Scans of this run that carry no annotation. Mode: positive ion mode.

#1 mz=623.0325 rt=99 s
331.954  14,
393.970  23,
413.975  15,
415.972  16,
455.986  22,
475.992  22,
477.989  41,
540.007  100,
558.016  37,
623.031  97

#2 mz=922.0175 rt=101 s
386.872  5,
585.003  5,
790.000  5,
922.018  100

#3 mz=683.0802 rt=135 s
198.866  5,
223.013  5,
327.068  6,
352.031  5,
540.021  7,
621.812  6,
621.847  5,
621.907  11,
622.029  100,
623.033  15

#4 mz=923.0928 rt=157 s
301.072  100,
301.126  2,
302.074  13,
303.070  10,
789.996  2

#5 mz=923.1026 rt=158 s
226.031  4,
301.071  100,
302.076  17,
303.071  7,
323.057  3

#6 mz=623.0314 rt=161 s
331.952  14,
393.970  26,
413.976  14,
415.970  14,
455.988  18,
475.994  24,
477.990  39,
540.006  100,
558.019  33,
623.032  90

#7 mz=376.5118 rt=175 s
105.073  12,
109.033  7,
115.039  6,
145.061  10,
151.115  9,
154.081  6,
157.069  100,
169.067  6,
185.059  6,
243.094  23

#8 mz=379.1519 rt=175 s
99.053  14,
145.060  16,
151.051  7,
153.067  7,
157.069  100,
158.073  10,
181.069  7,
184.136  23,
201.037  5,
216.076  6

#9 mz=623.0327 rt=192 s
331.955  15,
393.969  25,
413.976  17,
415.973  15,
455.988  26,
475.995  23,
477.989  42,
540.005  100,
558.018  34,
623.032  89

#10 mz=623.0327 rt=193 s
331.954  13,
393.970  25,
413.976  16,
415.973  14,
455.985  25,
475.993  24,
477.989  42,
540.006  100,
558.016  35,
623.033  95

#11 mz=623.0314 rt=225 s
331.952  17,
393.971  23,
413.976  17,
415.972  16,
455.988  20,
475.994  25,
477.988  44,
540.005  100,
558.019  37,
623.032  94

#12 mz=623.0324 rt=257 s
331.951  14,
393.970  24,
413.978  18,
415.970  16,
455.986  20,
475.993  25,
477.988  41,
540.006  100,
558.018  39,
623.032  98

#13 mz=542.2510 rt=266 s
126.023  3,
148.007  4,
149.001  3,
149.999  3,
157.091  3,
215.098  4,
235.098  3,
521.289  3,
539.716  3,
542.252  100

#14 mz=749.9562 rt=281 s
208.065  3,
339.267  3,
464.282  100,
465.283  31,
466.281  9,
482.293  12,
483.297  3

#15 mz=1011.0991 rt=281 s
464.282  90,
465.281  28,
466.283  10,
482.290  37,
483.295  12,
500.307  12,
504.276  12,
522.286  100,
523.288  34,
524.288  11

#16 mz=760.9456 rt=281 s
464.281  100,
465.284  29,
466.278  9,
482.292  18,
486.262  24,
487.266  7,
504.273  32,
505.287  7,
522.288  73,
523.286  19

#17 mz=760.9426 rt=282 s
464.281  100,
465.282  26,
466.281  9,
482.293  12,
486.267  27,
487.268  9,
504.276  32,
505.282  8,
522.285  59,
523.289  21

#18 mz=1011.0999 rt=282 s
464.281  92,
465.280  29,
466.283  14,
482.291  44,
483.290  15,
500.307  18,
522.286  100,
523.292  29,
524.286  14,
999.602  11

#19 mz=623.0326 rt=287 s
331.954  14,
393.971  25,
413.977  17,
415.971  17,
455.990  23,
475.995  26,
477.990  42,
540.004  100,
558.018  37,
623.030  93

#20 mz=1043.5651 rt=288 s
464.283  9,
486.262  6,
504.244  5,
522.280  23,
523.291  11,
544.268  100,
545.230  13,
545.273  23,
546.220  5,
546.269  8

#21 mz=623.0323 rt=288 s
331.953  13,
393.968  24,
413.976  13,
415.968  15,
455.990  22,
475.993  24,
477.989  42,
540.006  100,
558.016  34,
623.033  87

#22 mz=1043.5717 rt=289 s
464.273  7,
486.271  11,
504.269  11,
522.287  19,
523.294  14,
544.269  100,
545.267  30,
546.224  7,
546.269  13,
1043.582  8

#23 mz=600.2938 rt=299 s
147.113  3,
195.965  6,
255.207  3,
309.264  3,
339.266  3,
385.310  3,
564.258  3,
597.252  3,
597.295  4,
600.294  100

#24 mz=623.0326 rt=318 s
331.953  14,
393.971  25,
413.976  13,
415.971  14,
455.989  18,
475.995  24,
477.990  46,
540.005  100,
558.017  37,
623.032  93

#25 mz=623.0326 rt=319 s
331.951  11,
393.968  24,
413.973  13,
415.973  17,
455.988  18,
475.993  20,
477.986  38,
540.006  100,
558.019  35,
623.032  79

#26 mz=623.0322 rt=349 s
331.953  13,
393.969  25,
413.976  17,
415.975  14,
455.988  23,
475.996  22,
477.986  37,
540.007  100,
558.016  34,
623.033  78

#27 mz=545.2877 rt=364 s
104.112  7,
114.069  5,
142.939  71,
144.925  6,
184.073  5,
339.281  5,
485.250  6,
486.265  7,
543.231  5,
545.287  100

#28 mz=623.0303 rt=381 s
331.952  11,
393.972  23,
413.973  13,
415.974  12,
455.986  23,
475.991  27,
477.989  49,
540.007  100,
558.014  32,
623.035  90

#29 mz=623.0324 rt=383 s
331.955  13,
393.970  18,
413.974  14,
415.972  17,
455.983  19,
475.993  21,
477.987  32,
540.007  100,
558.016  31,
623.030  85

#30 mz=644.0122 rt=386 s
342.294  4,
345.049  5,
426.920  4,
427.312  4,
640.354  20,
640.414  100,
641.381  25,
641.419  50,
642.434  21,
644.017  16

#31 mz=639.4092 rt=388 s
171.062  1,
184.071  1,
185.080  1,
243.048  1,
249.158  1,
271.157  1,
287.151  1,
410.000  1,
419.195  1,
639.409  100

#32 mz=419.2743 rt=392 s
123.089  5,
184.070  5,
216.183  6,
219.019  6,
243.964  6,
293.116  6,
293.140  9,
299.298  5,
419.272  100

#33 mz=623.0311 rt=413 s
331.954  17,
393.967  23,
413.976  19,
415.972  16,
455.986  21,
475.994  29,
477.989  32,
540.007  100,
558.021  34,
623.032  96

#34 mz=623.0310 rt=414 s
331.950  13,
393.971  28,
413.974  15,
455.989  20,
475.997  27,
477.988  39,
540.006  100,
541.009  14,
558.014  37,
623.031  94

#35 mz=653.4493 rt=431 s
184.058  7,
184.076  8,
244.024  6,
325.172  6,
325.210  15,
326.219  12,
346.209  6,
349.206  100,
350.228  26,
373.213  15

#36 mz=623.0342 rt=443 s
331.952  17,
393.969  28,
413.972  16,
455.992  20,
475.992  22,
477.986  49,
540.006  100,
541.005  15,
558.014  32,
623.031  91

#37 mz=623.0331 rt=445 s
351.963  15,
393.972  28,
413.972  18,
415.977  20,
455.985  23,
475.991  31,
477.989  54,
540.005  100,
558.017  39,
623.032  97

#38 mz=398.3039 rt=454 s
143.049  4,
143.092  4,
161.067  4,
183.105  5,
184.065  4,
184.988  6,
188.075  4,
398.305  100

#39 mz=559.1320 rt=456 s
218.918  2,
225.048  4,
357.068  3,
374.307  3,
448.964  2,
518.177  2,
559.128  100

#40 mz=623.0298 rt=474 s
331.953  16,
393.966  22,
413.980  19,
455.984  15,
475.982  14,
477.990  35,
540.006  100,
541.008  10,
558.015  35,
623.032  87

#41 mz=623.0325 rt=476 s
393.974  30,
413.972  19,
415.967  21,
455.987  22,
475.993  20,
477.987  37,
540.006  100,
541.006  17,
558.021  44,
623.033  92

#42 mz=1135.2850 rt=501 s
135.000  9,
167.053  7,
176.058  9,
226.952  19,
356.071  9,
357.083  7,
660.819  11,
1133.136  8,
1133.265  100,
1135.279  77

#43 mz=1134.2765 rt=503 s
216.922  6,
226.935  9,
239.094  6,
299.064  9,
356.061  6,
431.078  6,
432.083  6,
519.912  6,
556.797  7,
1134.272  100

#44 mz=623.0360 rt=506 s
331.957  17,
393.968  29,
413.974  18,
415.969  15,
455.988  25,
475.988  23,
477.988  47,
540.006  100,
558.018  37,
623.030  80

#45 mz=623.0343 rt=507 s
289.937  16,
393.969  37,
415.966  16,
455.982  26,
475.983  23,
477.992  55,
540.008  100,
541.015  15,
558.018  41,
623.030  88

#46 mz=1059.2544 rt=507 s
200.957  8,
226.954  15,
239.088  19,
299.051  9,
299.068  12,
355.076  9,
357.069  10,
358.068  9,
360.036  12,
1059.261  100

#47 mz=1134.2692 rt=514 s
134.998  9,
158.961  11,
225.043  7,
226.955  21,
239.087  13,
299.060  12,
355.066  13,
430.099  7,
524.852  7,
1134.285  100

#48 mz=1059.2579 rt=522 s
158.967  13,
225.039  12,
226.949  11,
239.096  17,
299.051  18,
300.063  10,
355.070  10,
356.054  12,
359.027  11,
1059.252  100

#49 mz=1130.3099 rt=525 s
167.057  68,
225.045  30,
226.950  53,
239.088  34,
240.089  35,
295.112  32,
299.060  100,
355.065  91,
357.068  34,
429.095  64

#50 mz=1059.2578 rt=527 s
225.037  10,
226.954  28,
239.096  12,
299.060  15,
300.063  9,
301.064  9,
355.068  25,
356.076  11,
359.022  10,
1059.247  100

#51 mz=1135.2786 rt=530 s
135.004  5,
216.921  6,
226.953  23,
239.090  8,
336.936  7,
355.074  6,
356.074  5,
692.839  6,
1133.267  100,
1135.276  99

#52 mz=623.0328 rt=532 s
331.950  20,
351.957  15,
393.966  25,
413.975  15,
455.980  22,
475.982  21,
477.983  40,
540.006  84,
558.034  21,
623.036  100

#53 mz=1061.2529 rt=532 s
158.970  16,
226.957  33,
239.092  17,
300.048  10,
355.080  16,
357.067  15,
417.026  8,
1059.095  19,
1059.259  100,
1061.250  89

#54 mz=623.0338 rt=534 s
226.952  29,
331.956  21,
393.969  41,
413.973  20,
455.988  35,
475.985  36,
477.989  48,
540.003  100,
558.015  60,
623.034  86

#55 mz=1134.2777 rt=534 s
158.961  8,
226.951  38,
239.095  13,
240.097  9,
299.059  15,
355.066  8,
356.077  11,
429.087  15,
431.085  13,
1134.277  100

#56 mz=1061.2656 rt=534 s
158.969  13,
216.911  9,
218.920  8,
226.951  24,
239.097  13,
294.940  12,
301.060  8,
582.803  10,
1059.248  64,
1061.257  100

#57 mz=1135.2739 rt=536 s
158.965  10,
167.053  13,
216.916  10,
226.947  31,
352.882  8,
357.068  9,
1133.040  9,
1133.160  24,
1133.276  90,
1135.278  100

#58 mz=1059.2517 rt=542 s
158.960  13,
226.948  24,
239.091  22,
299.057  16,
300.060  15,
355.064  20,
356.068  20,
357.066  14,
360.032  10,
1059.249  100

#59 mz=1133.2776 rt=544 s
216.921  14,
226.949  42,
239.095  27,
299.059  21,
355.070  39,
357.060  21,
359.028  24,
429.082  14,
430.075  15,
1133.278  100

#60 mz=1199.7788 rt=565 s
158.971  6,
226.943  10,
229.991  5,
420.911  5,
488.857  6,
789.800  5,
794.634  5,
886.158  5,
953.095  6,
1199.776  100

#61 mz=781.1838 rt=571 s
140.073  3,
158.965  4,
167.053  4,
216.921  7,
226.941  7,
227.952  2,
270.979  3,
476.003  3,
559.915  2,
781.188  100

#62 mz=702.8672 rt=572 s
158.962  35,
200.952  6,
216.922  6,
226.898  5,
226.950  100,
227.955  7,
294.935  10,
362.929  11,
430.919  5,
646.330  6

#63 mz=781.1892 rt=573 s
135.003  19,
158.963  13,
167.052  8,
200.924  8,
200.954  17,
216.923  31,
218.919  8,
226.953  42,
483.791  9,
781.194  100

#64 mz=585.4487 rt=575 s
107.965  6,
158.963  11,
176.066  5,
216.922  8,
226.949  10,
242.841  6,
244.984  11,
264.268  5,
529.377  11,
585.448  100

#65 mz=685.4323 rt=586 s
685.432  100

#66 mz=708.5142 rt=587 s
200.952  58,
439.201  24,
495.265  92,
496.269  27,
551.325  100,
552.333  55,
607.386  75,
608.407  29,
663.451  39,
664.432  28

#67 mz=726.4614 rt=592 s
216.925  3,
226.954  4,
685.258  3,
685.435  100,
686.310  3,
686.440  44,
687.444  12

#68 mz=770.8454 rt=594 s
158.965  22,
200.955  5,
226.952  100,
227.941  4,
285.015  4,
294.937  13,
355.067  6,
359.027  6,
362.924  7,
430.918  7

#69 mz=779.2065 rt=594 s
158.960  13,
200.951  35,
216.916  9,
226.952  29,
270.980  7,
312.039  7,
355.085  7,
357.077  7,
420.871  6,
779.206  100

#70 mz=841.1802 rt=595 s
158.965  13,
200.952  6,
226.952  100,
227.960  6,
294.934  17,
362.924  30,
430.913  24,
839.097  7,
839.168  21,
841.176  16

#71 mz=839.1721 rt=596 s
158.962  12,
216.928  6,
226.893  5,
226.951  100,
294.937  7,
298.011  5,
299.065  9,
362.927  24,
430.910  16,
839.176  43

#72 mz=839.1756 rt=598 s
158.951  6,
162.048  5,
200.948  5,
226.951  100,
294.925  8,
356.068  6,
362.924  17,
430.912  15,
498.901  4,
839.174  42

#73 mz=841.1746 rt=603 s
158.960  8,
200.949  9,
226.951  100,
227.956  7,
294.948  14,
362.929  36,
430.912  24,
498.884  5,
839.175  21,
841.172  20

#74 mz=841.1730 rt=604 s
158.962  13,
200.953  9,
226.950  100,
227.957  6,
294.939  12,
362.930  24,
430.911  18,
498.908  4,
839.186  29,
841.180  25

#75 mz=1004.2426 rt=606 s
158.953  15,
216.925  10,
226.947  72,
294.926  8,
336.914  11,
359.021  8,
362.926  21,
373.087  10,
430.916  15,
1004.251  100

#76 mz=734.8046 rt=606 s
107.956  7,
158.963  16,
176.060  9,
200.924  7,
200.950  15,
226.948  100,
270.981  12,
294.903  9,
362.917  6,
392.889  7

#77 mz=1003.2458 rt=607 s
226.951  11,
299.058  3,
355.072  9,
356.068  4,
357.073  4,
359.024  8,
371.102  3,
430.085  4,
430.916  3,
1003.243  100

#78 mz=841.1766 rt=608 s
158.957  8,
226.890  7,
226.951  100,
227.960  10,
294.936  11,
362.926  27,
363.930  5,
430.864  9,
430.913  15,
839.161  19

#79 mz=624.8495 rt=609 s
158.965  27,
216.925  11,
226.949  29,
413.980  6,
477.997  7,
540.010  16,
558.025  5,
622.031  100,
622.948  6,
623.028  22

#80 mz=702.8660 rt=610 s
158.925  3,
158.961  24,
162.041  5,
226.889  5,
226.949  100,
228.958  4,
294.924  6,
296.999  3,
362.923  14,
632.546  5

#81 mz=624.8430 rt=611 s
158.963  12,
200.930  5,
200.955  6,
216.926  13,
226.949  29,
307.940  4,
540.010  20,
558.002  6,
622.030  100,
623.032  26

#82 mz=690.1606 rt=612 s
158.960  11,
167.057  9,
216.920  26,
226.950  35,
239.094  13,
360.031  9,
361.023  13,
431.091  9,
686.442  16,
690.153  100

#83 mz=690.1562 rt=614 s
158.964  19,
167.053  24,
216.924  93,
226.952  79,
227.041  21,
239.101  21,
359.038  21,
686.425  20,
687.447  25,
690.164  100

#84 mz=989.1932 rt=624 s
158.960  11,
226.953  59,
243.940  11,
294.934  14,
336.916  10,
352.878  9,
362.917  15,
430.915  13,
583.857  8,
989.199  100

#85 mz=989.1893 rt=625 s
216.925  11,
226.949  35,
239.096  7,
240.078  6,
270.974  7,
362.929  11,
430.912  10,
782.564  6,
853.229  9,
989.194  100

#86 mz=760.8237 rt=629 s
158.934  7,
158.957  7,
200.949  7,
216.919  35,
218.918  13,
226.948  100,
284.915  8,
352.901  7,
362.933  7,
480.888  10

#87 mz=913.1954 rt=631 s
158.965  13,
226.949  28,
299.036  6,
299.060  8,
299.114  6,
336.930  8,
355.041  7,
356.081  6,
420.886  7,
913.198  100

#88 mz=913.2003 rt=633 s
200.931  9,
200.953  22,
216.923  9,
223.060  6,
226.951  24,
353.927  6,
355.063  8,
373.111  7,
530.915  7,
913.199  100

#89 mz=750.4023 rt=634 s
134.999  20,
158.967  17,
216.916  9,
226.952  57,
270.966  16,
709.387  100,
710.358  32,
710.388  42,
711.370  52,
712.359  15

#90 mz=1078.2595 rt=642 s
135.000  6,
226.919  6,
226.952  15,
299.052  5,
329.233  5,
355.072  5,
357.061  5,
361.041  7,
430.912  8,
1078.271  100

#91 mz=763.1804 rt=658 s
167.052  16,
216.928  9,
226.950  12,
240.098  8,
299.062  24,
300.052  10,
301.057  10,
359.027  13,
360.024  8,
763.177  100

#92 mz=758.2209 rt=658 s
167.054  48,
225.043  30,
226.948  24,
239.093  58,
299.059  100,
300.061  35,
301.063  18,
355.066  23,
359.027  68,
415.035  24

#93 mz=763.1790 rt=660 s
167.054  19,
216.922  7,
226.953  12,
299.060  17,
300.058  13,
301.058  16,
302.062  7,
359.026  8,
361.029  8,
763.174  100

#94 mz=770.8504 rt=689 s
158.964  24,
162.050  3,
226.861  4,
226.885  3,
226.950  100,
228.956  3,
294.941  8,
362.922  21,
364.985  3,
430.905  9

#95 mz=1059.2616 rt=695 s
167.057  10,
226.951  11,
239.090  31,
299.053  21,
300.067  14,
355.057  22,
356.069  18,
357.069  11,
359.029  17,
1059.254  100

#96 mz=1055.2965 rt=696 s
167.054  24,
225.043  36,
226.951  22,
239.094  68,
240.093  25,
299.060  100,
355.070  89,
356.070  40,
359.027  34,
429.086  45

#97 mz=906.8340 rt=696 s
156.974  5,
200.956  6,
226.951  100,
227.954  6,
294.934  23,
362.924  32,
373.235  4,
430.915  25,
431.924  4,
498.917  5

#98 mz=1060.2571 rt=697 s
167.053  12,
239.093  13,
299.056  9,
300.064  10,
301.056  7,
355.065  14,
356.063  11,
357.065  12,
429.090  9,
1060.260  100

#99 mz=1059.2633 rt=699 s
167.053  10,
226.048  7,
226.955  12,
239.093  17,
299.066  20,
300.052  10,
355.073  23,
356.073  13,
373.081  7,
1059.259  100

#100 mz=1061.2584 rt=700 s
226.948  6,
239.097  10,
299.065  6,
300.066  6,
356.074  5,
357.074  10,
417.040  5,
1059.101  9,
1059.256  96,
1061.258  100

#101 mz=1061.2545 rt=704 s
167.055  7,
225.046  11,
226.951  11,
239.093  9,
240.101  6,
299.062  8,
300.052  7,
355.066  7,
1059.254  100,
1061.249  81

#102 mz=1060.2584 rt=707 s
167.054  8,
225.043  8,
239.091  13,
241.092  7,
299.059  9,
300.066  6,
301.058  9,
355.065  13,
357.060  9,
1060.254  100

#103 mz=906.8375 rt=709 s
158.962  8,
226.950  100,
294.932  9,
297.990  4,
360.994  4,
362.012  4,
362.920  32,
430.908  23,
498.902  11,
566.857  5

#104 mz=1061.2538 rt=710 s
226.949  7,
239.093  8,
299.060  8,
300.057  6,
301.057  7,
355.064  11,
356.067  6,
362.931  6,
1059.259  98,
1061.256  100

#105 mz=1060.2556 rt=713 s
167.056  7,
239.087  10,
240.096  7,
299.064  13,
300.050  7,
301.053  10,
355.073  11,
356.043  7,
357.058  6,
1060.261  100

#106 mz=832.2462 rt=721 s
167.056  50,
225.041  31,
226.953  30,
239.094  73,
299.059  100,
300.060  32,
355.069  93,
356.065  58,
359.028  38,
373.081  31

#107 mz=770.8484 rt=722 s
158.964  22,
226.951  100,
227.951  4,
228.951  2,
294.874  2,
294.937  11,
362.924  11,
430.906  6

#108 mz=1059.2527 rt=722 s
226.953  18,
239.096  19,
299.025  6,
299.059  18,
355.073  18,
356.065  9,
357.073  8,
430.917  7,
503.112  6,
1059.251  100

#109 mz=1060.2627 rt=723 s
158.962  11,
226.948  21,
239.090  7,
240.093  9,
300.068  9,
355.062  12,
357.074  7,
362.929  7,
447.894  8,
1060.256  100

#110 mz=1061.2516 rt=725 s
226.953  25,
239.096  11,
299.063  8,
357.061  9,
362.935  6,
430.910  12,
447.906  12,
1059.091  7,
1059.255  85,
1061.262  100

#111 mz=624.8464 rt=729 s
158.962  11,
200.953  21,
216.921  26,
226.954  18,
351.960  11,
477.992  10,
540.007  28,
558.023  9,
622.024  100,
623.023  25

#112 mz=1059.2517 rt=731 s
158.967  1,
226.952  8,
362.912  2,
379.911  1,
430.912  2,
447.844  1,
447.898  3,
498.902  2,
515.889  1,
1059.251  100

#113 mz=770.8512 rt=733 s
158.963  14,
226.951  100,
227.955  3,
294.935  5,
362.925  17,
430.916  12,
498.885  3

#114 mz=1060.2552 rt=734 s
158.963  11,
226.951  45,
227.954  5,
294.941  3,
299.065  3,
356.057  3,
362.927  7,
430.905  9,
566.874  3,
1060.258  100

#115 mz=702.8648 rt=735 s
158.964  27,
226.951  100,
227.957  3,
294.939  4,
362.927  10,
430.915  6

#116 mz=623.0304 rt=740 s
331.945  18,
393.970  27,
413.977  30,
415.963  18,
455.983  25,
475.987  23,
477.985  38,
540.004  99,
558.009  37,
623.030  100

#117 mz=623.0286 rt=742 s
331.953  20,
351.954  16,
393.968  35,
413.976  23,
415.970  15,
455.990  26,
477.987  47,
540.003  100,
558.016  39,
623.034  85

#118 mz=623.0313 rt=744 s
331.952  13,
393.969  24,
413.977  14,
455.985  25,
475.993  27,
477.987  33,
540.006  100,
541.004  12,
558.017  32,
623.031  84

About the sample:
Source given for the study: animalia
MS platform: maXis
Preparation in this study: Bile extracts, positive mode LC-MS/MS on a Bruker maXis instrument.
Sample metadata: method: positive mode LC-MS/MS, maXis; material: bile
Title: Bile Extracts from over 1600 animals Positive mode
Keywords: Bile Acids, Animals, Bile Salts
Accession: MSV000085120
